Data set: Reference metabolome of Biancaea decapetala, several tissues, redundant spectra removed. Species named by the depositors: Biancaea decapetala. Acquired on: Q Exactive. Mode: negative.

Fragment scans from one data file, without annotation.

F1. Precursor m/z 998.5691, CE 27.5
M/Z|INTENSITY %
153.9430|79
206.8372|77
410.9867|100
618.2415|79
683.7161|87

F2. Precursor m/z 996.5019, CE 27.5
M/Z|INTENSITY %
95.8810|30
96.9598|27
121.0294|42
125.0243|68
209.1180|71
289.1817|100
290.1836|50
293.2115|34
397.1328|42
398.1403|36
842.2244|32
914.6165|31
932.1760|35

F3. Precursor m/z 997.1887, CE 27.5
M/Z|INTENSITY %
151.0036|6
178.9986|3
243.0296|7
255.0298|18
271.0246|39
272.0294|2
285.0404|2
300.0273|81
301.0344|20
463.0873|3
505.0985|100
506.1018|6

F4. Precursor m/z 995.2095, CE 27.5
M/Z|INTENSITY %
85.0295|3
133.0294|4
151.0037|3
285.0403|100
286.0437|5
297.0763|6
353.0665|9
383.0770|7
443.0981|5
461.0723|66
462.0760|4
473.1089|3
533.1298|36
534.1346|2

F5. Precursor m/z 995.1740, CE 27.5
M/Z|INTENSITY %
151.0037|6
178.9986|3
243.0298|6
255.0297|19
271.0246|41
272.0295|2
300.0273|82
301.0346|23
463.0871|3
505.0985|100
506.1013|7

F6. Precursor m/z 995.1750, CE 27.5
M/Z|INTENSITY %
151.0036|7
178.9986|3
243.0296|7
254.0219|2
255.0297|20
269.0455|2
271.0246|43
272.0297|2
300.0273|84
301.0345|25
463.0890|4
505.0985|100
506.1020|7

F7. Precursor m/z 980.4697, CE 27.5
M/Z|INTENSITY %
89.0243|28
197.1187|19
201.1135|18
209.1180|100
210.1214|61
291.1963|19
292.2022|24
309.2071|64
310.2109|58
311.2130|20
397.1349|22
398.1358|31
773.6440|17
980.4777|21

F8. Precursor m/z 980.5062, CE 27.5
M/Z|INTENSITY %
99.9252|10
116.9285|100
117.9289|14
125.0240|10
197.1183|8
209.1179|53
210.1214|11
291.1977|16
295.7449|9
309.2078|13
362.9034|8
397.1336|20
399.1371|9
669.5722|8

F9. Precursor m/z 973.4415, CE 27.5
M/Z|INTENSITY %
109.0295|2
137.0244|5
149.9959|2
177.0194|3
178.0270|18
209.1181|9
255.1022|2
284.0685|3
299.0922|100
300.0955|5

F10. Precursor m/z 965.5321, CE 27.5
M/Z|INTENSITY %
165.1284|23
183.1389|94
184.1422|3
209.1181|7
227.1288|100
228.1320|4

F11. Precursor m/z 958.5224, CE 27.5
M/Z|INTENSITY %
71.0138|98
98.9371|70
188.0065|80
201.1655|66
580.5193|100

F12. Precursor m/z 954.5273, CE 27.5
M/Z|INTENSITY %
81.0242|65
89.0614|76
209.1180|100
214.8816|64
298.2465|75
386.1758|66
761.5233|78

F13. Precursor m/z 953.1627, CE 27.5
M/Z|INTENSITY %
71.0138|3
85.0295|4
113.0246|3
120.9966|6
133.0294|5
151.0036|4
175.0399|2
285.0403|100
286.0438|5
300.0273|18
315.0509|22
461.0725|59
462.0759|4
491.0833|16

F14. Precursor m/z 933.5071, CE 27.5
M/Z|INTENSITY %
165.1284|22
183.1389|94
184.1423|3
209.1182|13
227.1288|100
228.1320|4

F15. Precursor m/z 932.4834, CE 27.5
M/Z|INTENSITY %
71.0137|50
78.9593|40
89.0245|40
106.0683|31
209.1179|89
211.1340|100
212.1367|54
220.8557|37
227.1290|42
277.2174|44
278.2197|55
397.1360|48
398.1368|47
926.3519|33

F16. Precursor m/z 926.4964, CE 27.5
M/Z|INTENSITY %
71.0139|32
114.9965|18
163.1108|19
209.1180|100
210.1217|52
255.2336|27
256.2373|19
395.8713|22
397.1330|20
617.3480|21
631.6940|19
898.8288|21

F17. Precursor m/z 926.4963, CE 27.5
M/Z|INTENSITY %
89.0244|37
125.0238|32
127.0502|27
209.1179|100
210.1221|56
255.2328|100
256.2379|40
397.1329|54
399.1421|43
459.9583|28
543.2557|32
738.7041|33

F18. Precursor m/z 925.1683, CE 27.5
M/Z|INTENSITY %
71.0138|2
85.0295|3
113.0244|2
133.0295|4
151.0037|4
199.0401|2
271.0246|4
285.0403|100
286.0438|6
300.0272|8
301.0349|3
461.0723|63
462.0761|5
463.0872|6

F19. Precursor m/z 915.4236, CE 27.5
M/Z|INTENSITY %
151.0037|5
243.0296|6
254.0213|3
255.0293|5
271.0246|35
272.0298|3
285.0404|12
286.0438|8
300.0273|50
301.0344|15
461.0718|4
462.0759|5
463.0877|100
464.0909|8

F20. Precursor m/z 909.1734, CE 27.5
M/Z|INTENSITY %
71.0138|2
85.0295|2
113.0244|2
133.0295|4
150.0323|2
151.0036|3
191.0556|2
284.0329|4
285.0404|100
286.0439|6
441.1761|3
447.0927|6
461.0724|59
462.0766|5

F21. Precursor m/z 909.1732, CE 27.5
M/Z|INTENSITY %
71.0137|2
85.0296|3
133.0295|5
149.0245|2
151.0037|3
165.0556|2
284.0324|4
285.0402|100
286.0435|5
353.0881|2
441.1758|2
447.0925|6
461.0723|60
462.0759|5

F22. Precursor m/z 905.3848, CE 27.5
M/Z|INTENSITY %
99.9258|12
116.9286|100
117.9286|4

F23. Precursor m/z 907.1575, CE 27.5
M/Z|INTENSITY %
71.0138|2
85.0295|3
113.0245|3
133.0294|5
151.0035|3
175.0398|2
269.0455|5
285.0403|100
286.0438|6
461.0723|55
462.0760|5

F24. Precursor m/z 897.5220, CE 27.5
M/Z|INTENSITY %
71.0138|4
89.0247|4
101.0241|4
111.0817|8
169.1236|4
197.1183|45
209.1182|3
211.1339|7
253.0928|23
291.1967|29
309.2071|100
310.2108|6
545.2966|7
601.4094|4

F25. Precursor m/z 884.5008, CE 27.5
M/Z|INTENSITY %
61.9883|100

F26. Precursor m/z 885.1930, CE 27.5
M/Z|INTENSITY %
79.9574|34
95.9523|10
96.9601|65
110.9758|5
269.0454|3
424.0838|4
433.0771|2
439.1064|100
440.1095|9

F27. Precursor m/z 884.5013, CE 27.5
M/Z|INTENSITY %
61.9883|100

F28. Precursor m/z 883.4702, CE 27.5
M/Z|INTENSITY %
61.9883|18
83.0503|5
163.1127|4
165.1283|2
171.1026|4
209.1182|100
210.1219|5
227.1288|16

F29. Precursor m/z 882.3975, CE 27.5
M/Z|INTENSITY %
61.9883|100

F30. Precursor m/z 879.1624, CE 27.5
M/Z|INTENSITY %
85.0295|3
113.0246|6
151.0039|5
175.0246|4
178.9987|2
243.0298|5
255.0297|14
269.0454|29
271.0247|31
300.0274|84
301.0340|21
433.0773|100
434.0798|9
445.0773|9

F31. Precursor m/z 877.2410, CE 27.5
M/Z|INTENSITY %
71.0138|2
85.0295|2
113.0246|2
133.0295|5
151.0035|4
285.0403|100
286.0436|7
461.0723|55
462.0757|6

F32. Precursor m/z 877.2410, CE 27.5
M/Z|INTENSITY %
71.0138|2
85.0295|2
113.0246|2
133.0295|5
151.0035|4
285.0403|100
286.0436|7
461.0723|55
462.0757|6

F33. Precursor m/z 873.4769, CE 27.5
M/Z|INTENSITY %
89.0242|5
99.9258|11
114.9340|5
116.9286|100
117.9288|4
125.0244|5
149.0453|8
197.1180|12
253.0928|8
277.2159|6
291.1967|11
309.2075|44
545.2944|7
873.4797|24

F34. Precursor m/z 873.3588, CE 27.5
M/Z|INTENSITY %
99.9258|11
116.9286|100
117.9287|5

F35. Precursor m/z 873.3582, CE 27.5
M/Z|INTENSITY %
99.9258|11
116.9286|100
117.9287|5

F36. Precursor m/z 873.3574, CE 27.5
M/Z|INTENSITY %
99.9259|12
116.9286|100
117.0194|2
117.9287|5

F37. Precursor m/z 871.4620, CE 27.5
M/Z|INTENSITY %
61.9882|21
68.9957|10
70.0653|29
71.0138|15
114.9338|14
116.9287|44
167.9306|9
169.1231|23
277.2167|20
307.1921|14
309.2080|18
362.4449|8
519.9473|9
871.4661|100

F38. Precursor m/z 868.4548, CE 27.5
M/Z|INTENSITY %
61.9883|100

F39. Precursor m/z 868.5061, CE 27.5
M/Z|INTENSITY %
61.9883|100

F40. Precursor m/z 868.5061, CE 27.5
M/Z|INTENSITY %
61.9883|100

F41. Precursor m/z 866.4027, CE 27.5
M/Z|INTENSITY %
61.9883|100

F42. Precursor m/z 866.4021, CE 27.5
M/Z|INTENSITY %
61.9883|100

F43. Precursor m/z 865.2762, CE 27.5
M/Z|INTENSITY %
71.0139|2
85.0295|3
133.0295|4
151.0036|3
175.0399|2
285.0404|100
286.0437|10
461.0725|59
462.0759|7

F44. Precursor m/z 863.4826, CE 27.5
M/Z|INTENSITY %
71.0139|9
78.9859|7
79.9573|18
80.9652|81
85.0295|4
94.9809|18
122.9757|4
134.9761|5
148.9914|6
152.9862|7
164.9864|13
206.9965|4
225.0072|21
863.4822|100

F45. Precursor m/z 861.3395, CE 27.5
M/Z|INTENSITY %
71.0138|2
119.0502|94
120.0536|2
163.0401|61
164.0433|3
306.0768|4
457.1349|100
458.1382|10

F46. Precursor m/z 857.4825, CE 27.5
M/Z|INTENSITY %
61.9883|3
71.0140|2
99.9258|12
116.9286|100
117.0193|4
117.9288|6
199.1343|7
253.0926|4
277.2180|4
293.2120|7
309.2071|5
397.1360|2
857.4802|9

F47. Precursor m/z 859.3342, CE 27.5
M/Z|INTENSITY %
99.9258|3
134.8947|100
135.8948|5

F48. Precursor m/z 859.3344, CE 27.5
M/Z|INTENSITY %
99.9258|3
134.8947|100
135.8948|5

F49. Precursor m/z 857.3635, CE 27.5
M/Z|INTENSITY %
99.9258|11
116.9286|100
117.9286|5

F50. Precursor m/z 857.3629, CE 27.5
M/Z|INTENSITY %
99.9258|11
116.9286|100
117.9287|5

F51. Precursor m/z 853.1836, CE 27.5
M/Z|INTENSITY %
71.0138|2
85.0295|3
113.0247|2
133.0295|5
151.0038|4
285.0403|100
286.0437|14
287.0467|3
461.0724|50
462.0764|11
463.0776|4

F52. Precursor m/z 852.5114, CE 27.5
M/Z|INTENSITY %
61.9883|100

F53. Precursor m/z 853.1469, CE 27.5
M/Z|INTENSITY %
151.0038|6
178.9989|2
243.0296|5
255.0299|16
271.0248|36
272.0292|3
300.0275|75
301.0344|20
463.0883|3
505.0987|100
506.1015|11

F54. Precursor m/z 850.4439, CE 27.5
M/Z|INTENSITY %
61.9883|100

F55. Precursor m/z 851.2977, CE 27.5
M/Z|INTENSITY %
59.0138|2
71.0139|2
85.0295|2
113.0244|2
133.0295|4
151.0036|3
175.0398|2
285.0403|100
286.0437|8
461.0724|58
462.0756|6

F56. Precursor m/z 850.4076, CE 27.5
M/Z|INTENSITY %
61.9883|100

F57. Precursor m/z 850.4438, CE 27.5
M/Z|INTENSITY %
61.9883|100

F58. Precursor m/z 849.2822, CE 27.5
M/Z|INTENSITY %
71.0138|2
85.0295|3
113.0244|3
133.0295|5
151.0038|3
175.0397|2
285.0403|100
286.0440|7
461.0725|58
462.0764|7

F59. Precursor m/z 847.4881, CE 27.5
M/Z|INTENSITY %
71.0138|9
78.9859|7
79.9573|17
80.9651|89
94.9809|20
106.9809|4
122.9759|4
125.0244|4
134.9758|7
148.9913|7
152.9864|6
164.9863|14
225.0073|21
847.4871|100

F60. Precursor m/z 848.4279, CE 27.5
M/Z|INTENSITY %
61.9883|100

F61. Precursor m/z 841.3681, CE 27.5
M/Z|INTENSITY %
73.0295|3
99.9259|11
116.9286|100
117.0194|4
117.9287|4

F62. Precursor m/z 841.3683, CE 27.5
M/Z|INTENSITY %
73.0295|3
99.9259|12
116.9287|100
117.0195|5
117.9288|5

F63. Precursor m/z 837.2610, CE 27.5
M/Z|INTENSITY %
59.0138|3
67.0189|4
71.0138|3
93.0346|20
111.0451|5
119.0503|16
137.0246|5
155.0348|4
163.0400|15
173.0454|100
174.0491|3
191.0560|10
337.0929|58
338.0968|4

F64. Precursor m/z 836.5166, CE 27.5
M/Z|INTENSITY %
61.9883|100

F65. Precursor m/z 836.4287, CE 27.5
M/Z|INTENSITY %
61.9883|100

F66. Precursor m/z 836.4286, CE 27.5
M/Z|INTENSITY %
61.9883|100

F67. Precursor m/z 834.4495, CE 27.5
M/Z|INTENSITY %
61.9883|100

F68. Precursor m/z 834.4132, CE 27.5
M/Z|INTENSITY %
61.9883|100

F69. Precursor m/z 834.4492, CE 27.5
M/Z|INTENSITY %
61.9883|100

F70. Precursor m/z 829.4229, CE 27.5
M/Z|INTENSITY %
60.9931|18
61.9884|5
87.0088|2
88.9881|100
89.0245|8

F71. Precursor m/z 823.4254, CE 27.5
M/Z|INTENSITY %
59.0138|7
61.9882|7
116.9285|17
121.0296|8
171.1021|8
209.1182|100
227.1289|22
235.0817|11
253.0926|16
341.2330|85
342.2374|8
445.2066|8
577.3221|13
823.4257|59

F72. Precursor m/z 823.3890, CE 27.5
M/Z|INTENSITY %
61.9883|35
71.0138|24
82.9542|32
171.1024|10
199.0971|12
207.1025|10
209.1183|100
210.1213|7
225.1136|15
227.1291|20
253.0922|15
653.3040|5
671.3286|5
823.3906|16

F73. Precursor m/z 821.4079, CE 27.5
M/Z|INTENSITY %
61.9883|100
78.9590|15
79.9571|3
80.9652|6
96.9695|4
116.9285|3
152.9957|3
209.1185|21
211.1342|2
241.0121|4
289.1809|3
295.2284|4
307.1920|3
821.4022|32

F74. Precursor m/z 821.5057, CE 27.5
M/Z|INTENSITY %
59.0137|5
61.9883|18
71.0138|5
97.0294|4
195.1391|8
197.1182|15
223.1339|7
253.0927|28
275.2013|9
291.1965|27
293.2121|100
294.2156|9
309.2069|61
310.2102|6

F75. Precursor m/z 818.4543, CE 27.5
M/Z|INTENSITY %
61.9883|100

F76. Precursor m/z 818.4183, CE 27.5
M/Z|INTENSITY %
61.9883|100

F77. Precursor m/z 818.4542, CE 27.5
M/Z|INTENSITY %
61.9883|100

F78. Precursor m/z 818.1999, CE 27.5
M/Z|INTENSITY %
107.0140|2
151.0038|5
178.9983|3
227.0347|3
243.0298|9
254.0219|2
255.0298|23
271.0247|51
272.0295|5
299.0202|2
300.0273|100
301.0325|13
755.2039|67
756.2067|13

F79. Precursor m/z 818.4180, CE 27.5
M/Z|INTENSITY %
61.9883|100

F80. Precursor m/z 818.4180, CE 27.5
M/Z|INTENSITY %
61.9883|100

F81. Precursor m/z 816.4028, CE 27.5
M/Z|INTENSITY %
61.9883|100
209.1182|3

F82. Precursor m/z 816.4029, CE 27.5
M/Z|INTENSITY %
61.9883|100

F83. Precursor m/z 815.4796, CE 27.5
M/Z|INTENSITY %
59.0138|4
71.0138|3
80.9652|3
83.0502|4
163.1132|3
209.1182|100
210.1216|5
227.1287|11
235.0823|4
253.0929|8
277.2171|74
278.2209|6
445.2074|3

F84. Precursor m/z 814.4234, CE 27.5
M/Z|INTENSITY %
61.9883|100

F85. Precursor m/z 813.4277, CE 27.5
M/Z|INTENSITY %
60.9931|17
87.0088|3
88.0042|3
88.9881|100
89.0244|16
277.2170|3

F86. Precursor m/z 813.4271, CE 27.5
M/Z|INTENSITY %
60.9931|19
87.0089|3
88.0039|3
88.9880|100
89.0244|12
209.1181|3

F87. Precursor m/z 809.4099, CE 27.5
M/Z|INTENSITY %
61.9883|5
99.9258|13
116.9286|100
117.9287|26
118.9262|11
197.1183|5
201.1129|9
209.1182|21
227.1291|10
253.0922|12
291.1971|6
309.2070|20
545.2986|4
809.4087|16

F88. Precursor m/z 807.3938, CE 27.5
M/Z|INTENSITY %
61.9883|5
99.9258|11
116.9286|100
117.9288|6
171.1028|6
209.1182|68
227.1287|16
253.0923|8
307.1915|26
325.2017|15
543.2817|9
735.3971|9
753.4071|10
807.3933|34

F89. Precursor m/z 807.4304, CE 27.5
M/Z|INTENSITY %
61.9883|13
69.8910|13
69.8951|14
80.9652|11
125.0238|8
131.0347|8
209.1183|100
227.1285|21
235.0823|8
253.0928|19
293.2123|67
294.2154|10
445.2062|9
807.4263|69

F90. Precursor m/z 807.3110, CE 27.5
M/Z|INTENSITY %
99.9258|11
116.9286|100
117.0194|2
117.9286|5

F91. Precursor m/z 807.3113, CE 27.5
M/Z|INTENSITY %
99.9258|11
116.9286|100
117.9287|5
